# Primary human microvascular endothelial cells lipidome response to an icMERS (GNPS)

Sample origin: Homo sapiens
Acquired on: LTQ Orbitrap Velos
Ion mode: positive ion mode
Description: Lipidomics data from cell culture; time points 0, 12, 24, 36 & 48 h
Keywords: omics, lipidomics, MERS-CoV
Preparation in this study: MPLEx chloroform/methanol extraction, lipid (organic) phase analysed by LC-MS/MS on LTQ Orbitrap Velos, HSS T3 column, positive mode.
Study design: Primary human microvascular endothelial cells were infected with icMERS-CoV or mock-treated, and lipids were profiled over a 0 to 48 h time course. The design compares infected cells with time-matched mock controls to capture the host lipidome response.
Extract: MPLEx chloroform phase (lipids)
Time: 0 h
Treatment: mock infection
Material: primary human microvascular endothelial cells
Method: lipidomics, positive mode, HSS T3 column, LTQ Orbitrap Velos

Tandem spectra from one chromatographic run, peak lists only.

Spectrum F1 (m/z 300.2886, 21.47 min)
283.3006 1.000 / 282.3118 0.222

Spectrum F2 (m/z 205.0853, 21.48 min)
187.2050 0.121 / 163.1492 0.110 / 161.1158 0.034 / 149.0457 1.000 / 147.1788 0.082 / 135.1514 0.180 / 121.0712 0.078 / 107.1381 0.047

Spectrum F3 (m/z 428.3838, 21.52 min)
411.2854 0.903 / 410.2968 0.652 / 393.4381 0.147 / 392.6912 0.070 / 383.3141 0.460 / 373.1023 0.079 / 372.2758 0.386 / 371.2918 0.066 / 370.3540 0.076 / 369.3533 0.159 / 368.3951 0.124 / 365.3210 0.371 / 347.3456 0.141 / 341.0522 0.587 / 340.3934 0.090 / 310.3018 0.093 / 309.2819 1.000 / 253.1566 0.073

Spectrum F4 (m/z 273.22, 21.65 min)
273.2202 1.000 / 255.2097 0.124 / 245.2256 0.037 / 217.1579 0.069 / 215.1787 0.060 / 203.1422 0.038 / 199.1475 0.047 / 189.1630 0.035 / 171.1125 0.026 / 165.1267 0.048 / 163.1110 0.032 / 161.1317 0.024 / 159.1162 0.032 / 147.1163 0.062 / 135.0798 0.031 / 133.1006 0.029 / 109.1006 0.044 / 95.0849 0.027

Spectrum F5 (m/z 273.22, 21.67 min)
255.2167 1.000 / 245.2968 0.246 / 231.2554 0.104 / 229.1746 0.151 / 217.1502 0.157 / 215.1723 0.075 / 213.1777 0.132 / 203.1975 0.068 / 199.1487 0.116 / 191.2041 0.097 / 185.1574 0.050 / 177.1220 0.073 / 173.1500 0.152 / 171.1239 0.050 / 159.1575 0.078 / 147.1535 0.100 / 135.0343 0.056 / 123.1286 0.040

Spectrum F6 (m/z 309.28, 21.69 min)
291.2635 1.000 / 277.2217 0.073 / 273.2438 0.265 / 253.0306 0.112 / 251.2643 0.213 / 233.2612 0.096 / 225.2658 0.058 / 207.1689 0.089 / 197.0885 0.062 / 193.2063 0.083 / 179.1696 0.063 / 165.1475 0.137 / 151.1503 0.120 / 125.1466 0.062 / 123.1102 0.127 / 111.1431 0.100 / 109.1114 0.139 / 95.0929 0.066

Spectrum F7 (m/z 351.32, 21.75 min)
335.3218 1.000 / 334.3427 0.073 / 333.3232 0.459 / 317.1552 0.030 / 315.3417 0.081 / 295.1867 0.040 / 293.1674 0.059 / 281.3206 0.024 / 279.3348 0.027 / 267.1054 0.054 / 249.1535 0.032 / 239.2444 0.309 / 229.2343 0.049 / 221.2117 0.026 / 207.1810 0.027 / 151.1358 0.042 / 127.1429 0.059 / 123.1556 0.024

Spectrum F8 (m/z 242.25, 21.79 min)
234.2650 0.080 / 227.2484 0.093 / 225.2372 0.917 / 224.1734 1.000 / 214.0468 0.098 / 201.1292 0.096 / 200.1480 0.665 / 186.7910 0.437 / 182.1134 0.044 / 173.1872 0.061 / 172.1977 0.075 / 161.1980 0.046 / 154.0845 0.041 / 149.1498 0.124 / 136.0898 0.049 / 135.1385 0.056 / 134.1258 0.080 / 125.0339 0.092

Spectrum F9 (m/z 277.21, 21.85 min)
259.2354 0.803 / 221.1876 0.148 / 219.2506 0.074 / 203.1389 1.000 / 193.1821 0.165 / 191.2261 0.069 / 189.2267 0.083 / 179.1937 0.070 / 175.1194 0.369 / 165.1642 0.260 / 163.1312 0.116 / 161.1961 0.110 / 151.0832 0.235 / 149.1703 0.179 / 137.1359 0.138 / 135.1313 0.254 / 123.1447 0.068 / 109.1121 0.079

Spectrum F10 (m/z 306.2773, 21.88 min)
306.2776 1.000 / 288.2668 0.137 / 278.2830 0.140 / 204.1733 0.064 / 194.1529 0.084 / 180.1740 0.067 / 180.1374 0.087 / 176.1424 0.068 / 169.1581 0.170 / 166.1582 0.350 / 166.1219 0.058 / 152.1428 0.294 / 141.1268 0.411 / 138.1270 0.138 / 127.1113 0.082 / 123.1163 0.215 / 109.1006 0.146 / 95.0848 0.180

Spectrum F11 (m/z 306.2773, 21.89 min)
289.2043 0.106 / 288.2912 1.000 / 260.2722 0.038 / 234.2760 0.042 / 232.2756 0.045 / 220.2556 0.054 / 218.2761 0.040 / 206.2024 0.058 / 204.1948 0.047 / 194.1213 0.157 / 180.1478 0.198 / 178.1552 0.042 / 176.1991 0.050 / 166.1385 0.258 / 141.1251 0.586 / 127.1365 0.057 / 123.1382 0.105 / 81.0900 0.094

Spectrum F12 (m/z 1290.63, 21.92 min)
1282.1044 0.824 / 1273.3208 0.656 / 1252.6414 0.476 / 1232.6981 0.419 / 1220.8396 0.522 / 1217.1267 0.373 / 1184.7335 0.578 / 1181.6364 0.462 / 1154.7968 0.646 / 1052.9771 0.411 / 989.8717 0.573 / 972.0618 0.469 / 960.6833 1.000 / 959.7111 0.421 / 762.8660 0.846 / 638.4856 0.414 / 536.5414 0.409 / 425.4897 0.534

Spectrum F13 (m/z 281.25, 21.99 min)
264.2164 0.261 / 263.2090 1.000 / 246.2266 0.087 / 245.2275 0.140 / 235.2250 0.520 / 225.1604 0.084 / 211.1237 0.117 / 207.1557 0.217 / 197.1188 0.151 / 183.1401 0.110 / 179.1462 0.088 / 169.2029 0.096 / 165.1281 0.111 / 155.1029 0.062 / 141.0893 0.044 / 137.1065 0.092 / 111.1056 0.051 / 109.1353 0.056

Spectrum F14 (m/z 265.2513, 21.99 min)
265.2513 1.000 / 247.2413 0.150 / 181.1579 0.061 / 163.1474 0.075 / 158.1896 0.060 / 153.1269 0.073 / 149.1319 0.068 / 139.1112 0.083 / 137.1321 0.063 / 135.1163 0.096 / 125.0955 0.064 / 123.1163 0.101 / 121.1006 0.091 / 111.1163 0.091 / 111.0799 0.078 / 109.1006 0.123 / 97.1005 0.126 / 95.0849 0.138

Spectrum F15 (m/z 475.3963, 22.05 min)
475.3972 1.000 / 460.3740 0.026 / 419.1964 0.108 / 403.3528 0.009 / 401.1857 0.067 / 363.2726 0.113 / 363.1341 0.080 / 345.1234 0.053 / 321.2748 0.033 / 307.0719 0.018 / 289.0612 0.011 / 209.1503 0.009

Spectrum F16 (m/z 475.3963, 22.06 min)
466.4862 0.034 / 460.3711 0.097 / 457.3297 0.062 / 419.1749 1.000 / 403.3666 0.044 / 401.2376 0.028 / 364.2907 0.042 / 363.2698 0.444 / 321.2693 0.123 / 209.2374 0.021

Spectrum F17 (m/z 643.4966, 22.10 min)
625.5145 0.024 / 613.4727 0.057 / 587.4108 0.031 / 557.4480 0.187 / 531.3531 1.000 / 501.3568 0.033 / 490.3898 0.041 / 489.3913 0.026 / 475.2624 0.040 / 445.2615 0.118 / 378.2374 0.056

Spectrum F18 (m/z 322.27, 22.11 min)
322.2743 1.000 / 305.2495 0.078 / 304.2259 0.184 / 303.3018 0.020 / 287.2092 0.013 / 286.3459 0.018 / 277.1892 0.016 / 275.9973 0.016 / 266.2573 0.016 / 265.1996 0.012 / 263.2641 0.015 / 238.2418 0.017 / 224.2500 0.012 / 220.1419 0.044 / 210.1321 0.023 / 209.1361 0.026 / 194.2388 0.015 / 163.1440 0.012

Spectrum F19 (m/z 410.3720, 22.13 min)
395.3052 0.074 / 393.2706 0.274 / 392.3316 1.000 / 391.3400 0.057 / 382.4468 0.035 / 378.3029 0.045 / 375.3866 0.045 / 374.3231 0.168 / 369.1424 0.375 / 365.2690 0.035 / 364.3792 0.071 / 355.2928 0.038 / 354.4391 0.067 / 352.4095 0.190 / 350.3435 0.119 / 312.2833 0.032 / 298.2479 0.043 / 247.2408 0.036

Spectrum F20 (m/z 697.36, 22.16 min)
688.8953 0.156 / 680.4185 1.000 / 679.6355 0.644 / 678.7015 0.072 / 662.4673 0.131 / 652.3223 0.071 / 639.5228 0.382 / 638.5471 0.127 / 637.3683 0.500 / 634.1772 0.071 / 620.3065 0.063 / 610.4583 0.386 / 565.4503 0.070 / 389.1967 0.069 / 340.1357 0.165 / 311.0220 0.083 / 305.3591 0.132 / 283.2867 0.306

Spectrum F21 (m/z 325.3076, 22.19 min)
307.2979 0.191 / 191.1791 0.248 / 165.1632 0.439 / 163.1480 0.202 / 151.1476 0.508 / 149.1319 0.324 / 141.1276 0.168 / 137.1320 0.569 / 135.1163 0.200 / 135.0799 0.245 / 125.1317 0.247 / 123.1164 1.000 / 121.1008 0.232 / 111.1163 0.492 / 109.1006 0.989 / 99.0799 0.166 / 97.1007 0.391 / 95.0849 0.613

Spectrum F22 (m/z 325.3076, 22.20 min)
307.2771 1.000 / 298.3254 0.120 / 289.2920 0.373 / 281.2442 0.047 / 267.3108 0.045 / 265.2546 0.060 / 205.2513 0.056 / 193.1856 0.071 / 191.1566 0.083 / 179.2100 0.060 / 177.1875 0.045 / 165.1328 0.188 / 151.1285 0.146 / 137.1160 0.075 / 123.0940 0.155 / 111.1282 0.041 / 109.0983 0.117 / 95.1016 0.062

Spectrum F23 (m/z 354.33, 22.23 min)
354.3250 0.335 / 337.3038 1.000 / 336.3743 0.462 / 326.3310 0.146 / 319.3109 0.312 / 318.3441 0.069 / 312.3002 0.052 / 301.3602 0.065 / 267.1567 0.032 / 253.1703 0.030 / 241.1891 0.037 / 235.2476 0.027 / 193.1675 0.034 / 152.1268 0.049 / 151.0898 0.052 / 125.1524 0.044 / 109.0977 0.053 / 97.1153 0.065

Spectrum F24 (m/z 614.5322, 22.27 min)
599.5304 0.034 / 542.4864 0.021 / 503.3815 0.055 / 502.4232 1.000 / 501.5092 0.092 / 476.3916 0.020 / 475.4052 0.326 / 460.4932 0.103 / 363.2811 0.025 / 140.1512 0.041

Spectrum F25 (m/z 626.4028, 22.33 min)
609.4414 1.000 / 608.5215 0.083 / 553.3430 0.182 / 341.2219 0.382 / 309.2402 0.026 / 285.1475 0.029

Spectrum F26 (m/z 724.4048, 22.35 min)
715.4263 0.383 / 707.4484 1.000 / 706.4957 0.705 / 692.6392 0.168 / 690.6197 0.321 / 689.5265 0.390 / 688.6127 0.212 / 675.5537 0.266 / 666.5210 0.266 / 665.5491 0.240 / 664.8135 0.226 / 661.5504 0.331 / 638.5091 0.354 / 637.3765 0.168 / 578.3772 0.155 / 364.2341 0.180 / 291.1201 0.216 / 233.2960 0.140

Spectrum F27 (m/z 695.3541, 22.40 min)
687.5023 0.037 / 686.8105 0.494 / 685.8597 0.028 / 678.3448 1.000 / 676.8273 0.034 / 665.1980 0.030 / 637.6020 0.043 / 635.5745 0.271 / 634.8706 0.035 / 619.6345 0.028 / 561.4004 0.027 / 475.4096 0.027 / 387.3214 0.027 / 311.2901 0.089 / 308.2227 0.027 / 307.2581 0.034 / 284.2888 0.030 / 241.8937 0.026

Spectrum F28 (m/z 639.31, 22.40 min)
639.3096 0.166 / 611.3233 0.036 / 583.2462 1.000 / 582.2432 0.219 / 527.1840 0.309 / 526.1816 0.131 / 471.1203 0.027 / 395.0901 0.071 / 394.0881 0.078 / 393.0848 0.048 / 369.1810 0.044 / 339.0272 0.021 / 338.0257 0.030 / 337.0224 0.029

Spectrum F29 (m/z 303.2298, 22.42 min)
285.1732 0.300 / 247.2724 0.043 / 233.2372 0.078 / 229.2079 0.027 / 219.1200 0.148 / 217.1309 0.046 / 205.2626 0.051 / 201.0920 1.000 / 191.0878 0.132 / 177.1139 0.065 / 173.0704 0.025 / 163.1525 0.030 / 149.0466 0.061 / 135.1638 0.029

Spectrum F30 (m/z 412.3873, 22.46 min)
395.2752 0.691 / 394.2928 1.000 / 377.3490 0.178 / 376.2957 0.579 / 370.3091 0.085 / 368.6852 0.069 / 367.3736 0.107 / 365.3841 0.174 / 364.4085 0.108 / 356.2860 0.213 / 354.3606 0.174 / 352.2925 0.112 / 324.3985 0.075 / 283.1751 0.092 / 239.0008 0.205 / 227.1527 0.146 / 159.1527 0.074 / 141.0302 0.164
